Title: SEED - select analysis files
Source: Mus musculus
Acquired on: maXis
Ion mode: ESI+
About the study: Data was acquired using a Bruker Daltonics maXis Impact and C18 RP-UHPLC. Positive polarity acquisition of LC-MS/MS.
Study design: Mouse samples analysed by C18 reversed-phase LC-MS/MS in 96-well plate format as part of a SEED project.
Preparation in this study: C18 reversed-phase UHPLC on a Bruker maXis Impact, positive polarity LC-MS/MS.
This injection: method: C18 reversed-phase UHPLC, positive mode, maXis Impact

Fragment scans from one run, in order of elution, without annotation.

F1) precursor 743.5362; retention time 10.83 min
+++ [20-100%]: 87.0462,115.0755,117.0938,175.1361,233.1810,380.2551,389.2598,409.2770,438.3015,438.8009,447.2994,467.3188,496.3401,505.3452,525.3585,525.8593,554.8870,563.3898,621.4345,679.4784,737.5145,738.5195.

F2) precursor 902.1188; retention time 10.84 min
+++ [20-100%]: 87.0457,902.1194. ++ [5-20%]: 200.1270,203.1340,226.9590,899.6422. + [0-5%]: 81.0331,117.0974,145.0900,175.1337,204.1363,229.1500,261.1741,341.1983,417.2561,430.9225,475.3015,533.3428,707.4665,823.5566,899.1343,900.1523.

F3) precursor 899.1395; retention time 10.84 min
+++ [20-100%]: 87.0463,200.1271,203.1337,261.1761,899.1297. ++ [5-20%]: 81.0327,115.0784,117.0939,145.0878,175.1382,226.9573,229.1470,233.1800,258.1667,319.2211,417.2592,422.8935,475.2978,882.6104,897.1575. + [0-5%]: 352.9043,359.2115.

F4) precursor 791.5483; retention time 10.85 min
+++ [20-100%]: 157.1251,226.9579,791.5488. ++ [5-20%]: 87.0455,90.9804,99.0798,158.9693,177.1223,216.9314,429.2894,621.4214,757.0164. + [0-5%]: 295.1926.

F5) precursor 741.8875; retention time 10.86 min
+++ [20-100%]: 87.0458,99.0817,117.0935,157.1263,175.1373,186.1279,226.9563,233.1791,313.2015,389.2593,409.2752,438.2909,447.2999,467.3145,467.8180,496.3378,525.3592,525.8645,554.3848,621.4354,679.4780,738.5073.

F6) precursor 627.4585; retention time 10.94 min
+++ [20-100%]: 90.9791,117.0953,158.9666,175.1387,216.9267,226.9558,380.2503,447.3005,505.3416,563.3796,621.4263. ++ [5-20%]: 80.9496,87.0469,186.1302,218.9255,351.2342,355.0839,389.2607,438.3040,448.3068,496.8409,525.8621.

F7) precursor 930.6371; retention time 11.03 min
+++ [20-100%]: 87.0456,930.6393. ++ [5-20%]: 117.0935,145.0887,200.1252,203.1314,226.9559,928.1582,928.6575. + [0-5%]: 99.0872,158.9673,186.1289,204.1293,216.9280,229.1496,233.1796,261.1709,309.2834,362.9354,399.2380,475.2922,533.3423.

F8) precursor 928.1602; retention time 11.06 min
+++ [20-100%]: 87.0461,203.1328,928.1627. ++ [5-20%]: 99.0813,117.0927,133.0908,145.0881,157.1257,175.1386,200.1277,216.9254,226.9557,229.1513,233.1822,258.1685,261.1718,291.2220,309.2808,319.2192,420.8955,475.3022,533.3383.

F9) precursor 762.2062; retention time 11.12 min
+++ [20-100%]: 87.0457,117.0931,158.9681,203.1318,216.9262,226.9566,352.9008. ++ [5-20%]: 115.0791,175.1334,200.1276,218.9255,229.1493,233.1784,258.1705,362.9350,417.2546,423.2746,429.2923,481.3177,496.3430,727.4738,748.1888.

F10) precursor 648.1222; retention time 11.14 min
+++ [20-100%]: 226.9572,646.4338,648.1174. ++ [5-20%]: 90.9785,117.0929,158.9698,175.0296,216.9238,447.2974,467.3126,505.3446,554.3817,621.4246,645.4738. + [0-5%]: 331.2158,409.2685.

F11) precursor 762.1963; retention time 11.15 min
+++ [20-100%]: 87.0461,158.9658,175.1355,203.1334,215.1510,216.9272,226.9556,352.9031,420.8922. ++ [5-20%]: 117.0934,200.1225,229.1443,233.1812,261.1751,341.1965,475.2993,591.3804,626.4117,649.4206,650.4356,713.4889,759.5032.

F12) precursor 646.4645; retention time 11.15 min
+++ [20-100%]: 87.0453,90.9792,157.1283,158.9723,175.1380,216.9293,226.9590,389.2603,409.2779,447.3025,496.3347,505.3446,622.4438,642.9540.

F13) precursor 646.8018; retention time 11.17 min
+++ [20-100%]: 87.0466,90.9787,117.0926,158.9683,175.0421,175.1363,216.9273,226.9570,371.2491,380.2534,380.7558,389.2667,409.7736,438.2939,447.3024,467.3113,496.3359,505.3374,563.3888,621.4182,643.4153,644.9565.

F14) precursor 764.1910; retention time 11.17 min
+++ [20-100%]: 87.0451,226.9552,762.5239,764.1915. ++ [5-20%]: 81.0334,117.0934,158.9658,175.1381,186.1269,200.1298,203.1320,216.9264,229.1471,352.9038,354.8990,420.8924,438.2924,487.3352,727.4911,727.9896,745.1883,748.5222.

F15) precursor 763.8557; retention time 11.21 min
+++ [20-100%]: 87.0460,226.9560,763.8524. ++ [5-20%]: 81.0338,157.1254,158.9670,175.1364,203.1334,216.9261,352.9029,420.8943,568.3785. + [0-5%]: 117.0926,233.1818,255.1616,261.1768,385.2472,423.2688,487.3231,621.4351,679.4691,727.9837.

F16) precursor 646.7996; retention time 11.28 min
+++ [20-100%]: 87.0460,117.0954,158.9695,175.1347,186.1258,226.9590,313.2083,371.2434,380.2549,389.2528,390.2655,409.2678,438.2948,447.3007,448.2988,467.3209,467.8211,505.3425,525.8544,563.3824,621.4345,632.4382.

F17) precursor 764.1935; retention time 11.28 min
+++ [20-100%]: 87.0457,226.9550,762.5250,764.1978. ++ [5-20%]: 117.0931,158.9678,200.1260,203.1324,216.9265,218.9231,233.1831,258.1671,352.8966,417.2448,423.2689,438.2956,467.3169,475.2892,496.3310,525.3549,554.3713,679.4706.

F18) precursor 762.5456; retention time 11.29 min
+++ [20-100%]: 81.0330,87.0456,117.0931,158.9666,175.1363,203.1306,216.9270,226.9558,352.9048,525.3602. ++ [5-20%]: 227.9553,294.9454,417.2551,420.8888,438.7985,447.3047,467.3207,496.3377,563.3851,679.4701,727.4824,737.5084.

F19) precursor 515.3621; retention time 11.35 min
+++ [20-100%]: 515.3619. ++ [5-20%]: 90.9787,158.9663,175.0365,226.9541,243.9464,469.3214. + [0-5%]: 379.1939.

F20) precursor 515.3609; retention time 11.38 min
+++ [20-100%]: 515.3600. ++ [5-20%]: 90.9776,107.9694,158.9673,175.0348,226.9553,242.9265,469.3215. + [0-5%]: 176.0649.

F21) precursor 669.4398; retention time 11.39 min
+++ [20-100%]: 158.9662,226.9548,666.7856,667.1154,667.4590,667.7938,669.4378. ++ [5-20%]: 87.0452,90.9795,117.0944,157.1283,283.2648,380.2516,447.2962,526.3723,648.1162,648.3782,648.4545,651.4511,663.1172,667.0042,667.7146.

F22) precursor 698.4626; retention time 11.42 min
+++ [20-100%]: 158.9680,226.9555,698.4650. ++ [5-20%]: 87.0452,90.9789,218.9215,362.9303,430.9211,696.8161.

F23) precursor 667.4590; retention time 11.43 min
+++ [20-100%]: 87.0455,226.9544,667.4589. ++ [5-20%]: 90.9788,158.9657,380.2501,389.2581,447.2919,467.3146. + [0-5%]: 81.0328,115.0781,145.0851,175.1332,255.1598,331.2136,362.9321,429.2894,505.3441,563.3860,621.4283,648.1102.

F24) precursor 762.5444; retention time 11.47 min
+++ [20-100%]: 87.0451,158.9673,216.9268,226.9549,352.9059,389.2548,409.2701,447.3001,467.3083,496.3372,505.3443,525.3537,621.4331,679.4705,737.5114,760.5248. ++ [5-20%]: 99.0830,175.1336,215.1529,273.1919,420.8892,438.2917.

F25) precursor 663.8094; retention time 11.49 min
+++ [20-100%]: 87.0451,90.9793,117.0931,158.9664,175.1346,226.9546,380.2523,389.2513,409.2717,409.7750,438.2979,447.3073,467.3159,505.3415,563.3820,621.4201,651.4451,651.7780. ++ [5-20%]: 319.2187,481.3170,496.8314.

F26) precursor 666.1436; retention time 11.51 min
+++ [20-100%]: 87.0459,117.0930,158.9679,226.9546,380.2512,389.2535,409.2781,447.2974,467.3149,505.3397,563.3856. ++ [5-20%]: 90.9791,175.1350,313.2016,371.2469,409.7754,417.2491,438.2979,475.2938,496.3416,621.4254,651.7748.

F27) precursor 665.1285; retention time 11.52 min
+++ [20-100%]: 87.0456,90.9782,117.0930,157.1246,158.9668,186.1267,200.1246,203.1305,226.9557,313.2085,331.2115,389.2525,409.2706,417.2483,438.2920,438.7943,447.2954,467.3160,505.3349,563.3868,621.4249,651.7774.

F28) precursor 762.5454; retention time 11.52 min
+++ [20-100%]: 158.9670,175.1352,186.1272,216.9261,226.9532,233.1774,352.9063,380.2515,389.2550,409.2693,438.2972,467.3188,496.3413,505.3430,525.3579,554.3790,621.4282,679.4759,727.4830,737.5148. ++ [5-20%]: 157.1106,447.2956.

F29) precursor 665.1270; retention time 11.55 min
+++ [20-100%]: 87.0459,117.0916,158.9675,203.1345,226.9551,313.2021,380.2513,389.2553,409.2729,429.2893,438.2953,447.2993,467.3175,467.8197,495.2703,496.3404,505.3425,525.3538,551.3354,563.3820,621.4263,663.4304.

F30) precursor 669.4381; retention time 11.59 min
+++ [20-100%]: 666.7814,667.1125,667.4648,667.7982. ++ [5-20%]: 226.9554,669.4411. + [0-5%]: 87.0458,158.9680.

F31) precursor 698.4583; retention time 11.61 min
+++ [20-100%]: 158.9669,226.9541,698.4620. ++ [5-20%]: 90.9774,294.9450,362.9283,675.9617,696.1314. + [0-5%]: 87.0457,162.9990,218.9216,430.9200,696.7230.

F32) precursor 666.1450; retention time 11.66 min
+++ [20-100%]: 87.0457,117.0931,158.9664,226.9560,380.2530,389.2541,438.2927,438.7944,447.3011,467.3182,505.3341,563.3849,621.4252. ++ [5-20%]: 90.9776,175.1362,351.2310,409.2737,409.7731,429.2878,467.8210,563.3570,663.4658.

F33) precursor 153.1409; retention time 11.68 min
+++ [20-100%]: 153.1404. ++ [5-20%]: 96.0813,125.1096. + [0-5%]: 111.0907.

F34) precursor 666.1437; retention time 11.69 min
+++ [20-100%]: 87.0458,158.9660,226.9556,389.2529,409.2714,438.2882,447.2959,467.3120,467.8186,563.3798,663.4559. ++ [5-20%]: 90.9766,117.0942,175.1349,233.1793,313.2012,331.2140,409.7806,505.3370,583.4015,621.4249,622.4263.

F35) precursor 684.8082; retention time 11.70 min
+++ [20-100%]: 87.0459,117.0922,145.0872,158.9675,200.1222,203.1305,216.9250,226.9524,233.1728,261.1729,394.7434,409.2694,417.2546,447.3076,452.2856,472.3138,475.2871,667.4562,670.7891,671.1209,671.4640.

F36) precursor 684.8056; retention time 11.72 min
+++ [20-100%]: 87.0453,117.0915,200.1265,203.1308,226.9533. ++ [5-20%]: 175.1348,229.1447,261.1731,331.2107,389.2551,399.2365,417.2470,429.2825,438.2861,452.2955,655.4305,667.4680,670.7939,671.4794.

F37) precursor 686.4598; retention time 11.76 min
+++ [20-100%]: 686.4607. ++ [5-20%]: 87.0445,226.9559. + [0-5%]: 117.0937,175.1349,186.1265,203.1278,229.1448,341.1943,389.2607,409.2672,429.2805,438.2877,475.2883,505.3374,525.3645,621.4231,626.4219,667.7932,671.1147,671.4538,684.4487.

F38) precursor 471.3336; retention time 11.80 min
+++ [20-100%]: 471.3342. ++ [5-20%]: 135.0047.

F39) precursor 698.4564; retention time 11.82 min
+++ [20-100%]: 158.9669,226.9541,695.4670,698.4574. ++ [5-20%]: 87.0454,362.9299,430.9138,695.8032,696.1345,696.4767. + [0-5%]: 90.9783,218.9207,294.9408,559.5203.

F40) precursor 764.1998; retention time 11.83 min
+++ [20-100%]: 226.9532,762.5203,764.1985. ++ [5-20%]: 87.0439,99.0797,158.1313,158.9667,216.9251,218.9240,409.2660,420.8897,438.7977,447.2915,505.3394,554.3858,744.1729,748.5075.

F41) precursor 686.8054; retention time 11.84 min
+++ [20-100%]: 686.8056. ++ [5-20%]: 87.0454,409.2680,447.2990,679.4639. + [0-5%]: 90.9755,117.0918,157.1063,226.9544,313.2020,380.2495,389.2508,438.2946,438.7937,467.3074,496.3348,505.3386,554.3821,563.3768,591.3732,621.4199,670.7833.

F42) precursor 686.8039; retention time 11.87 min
+++ [20-100%]: 686.8069. ++ [5-20%]: 380.2508,438.2907,496.3301,505.3405,563.3822,679.4662. + [0-5%]: 81.0316,87.0456,117.0932,175.1358,226.9569,351.2327,409.2729,438.7940,447.2983,448.3007,467.3149,467.8154,525.3539,525.8578,621.4221.

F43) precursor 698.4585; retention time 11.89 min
+++ [20-100%]: 158.9669,226.9536,698.4581. ++ [5-20%]: 87.0449,218.9219,362.9325,695.2381,695.4680,695.8104,696.1340,696.4727,696.8016. + [0-5%]: 162.9974,294.9434.

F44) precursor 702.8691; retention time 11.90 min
+++ [20-100%]: 158.9664,226.9538. ++ [5-20%]: 90.9776,294.9418,362.9315,430.9160,698.9586,699.4583. + [0-5%]: 87.0473,227.9588,690.1463,699.9694,700.4717.

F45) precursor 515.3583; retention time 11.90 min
+++ [20-100%]: 158.9663,515.3569. ++ [5-20%]: 175.0333,176.0712,226.9525,243.9462,469.3208. + [0-5%]: 90.9751,513.4123.

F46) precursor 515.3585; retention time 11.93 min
+++ [20-100%]: 515.3582. ++ [5-20%]: 90.9770,107.9676,158.9671,175.0360,226.9521. + [0-5%]: 469.3255.

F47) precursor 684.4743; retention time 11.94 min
+++ [20-100%]: 87.0459,117.0932,158.9665,175.1337,226.9522,313.2032,331.2096,371.2411,380.2487,389.2540,409.2682,438.2947,447.2975,467.3126,496.3381,505.3391,525.3503,525.8598,554.3836,563.3829,621.4204,679.4663.

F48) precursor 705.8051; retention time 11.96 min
+++ [20-100%]: 158.9657,226.9538,705.8047. ++ [5-20%]: 87.0452,90.9775,203.1294,294.9428,362.9273,430.9097,686.8092,687.1353,687.4771. + [0-5%]: 99.0790,117.0939,145.0859,200.1209,261.1709,669.4327,670.4445.

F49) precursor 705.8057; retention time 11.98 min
+++ [20-100%]: 226.9535,705.8054. ++ [5-20%]: 81.0318,87.0446,158.9665,203.1305,362.9312,430.9161,686.8075,687.1429,687.4775. + [0-5%]: 90.9768,145.0890,200.1235,229.1473,261.1704,294.9369,298.9752,394.2505,423.2669,687.8206,690.4720.

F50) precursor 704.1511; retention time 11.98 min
+++ [20-100%]: 226.9535. ++ [5-20%]: 87.0444,90.9773,158.9656,203.1284,362.9290. + [0-5%]: 117.0920,200.1225,226.9067,229.1452,258.1682,261.1689,294.9441,341.1967,430.9158,690.1370,690.4797,690.8149.

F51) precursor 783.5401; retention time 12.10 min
+++ [20-100%]: 226.9545,783.5425. ++ [5-20%]: 87.0424,117.0931,157.1045,158.9627,175.1349,200.1251,215.1498,216.9199,243.9406,380.2519,409.2642,447.3014,496.3377,496.8324,525.3585,563.3787,612.4161,612.9350,737.5025,780.5336.

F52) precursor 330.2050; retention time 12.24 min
+++ [20-100%]: 124.0872,148.0891,165.1142,207.1246. ++ [5-20%]: 83.0616,107.0600,125.0679,166.0994,189.1153,206.1393,230.1438.
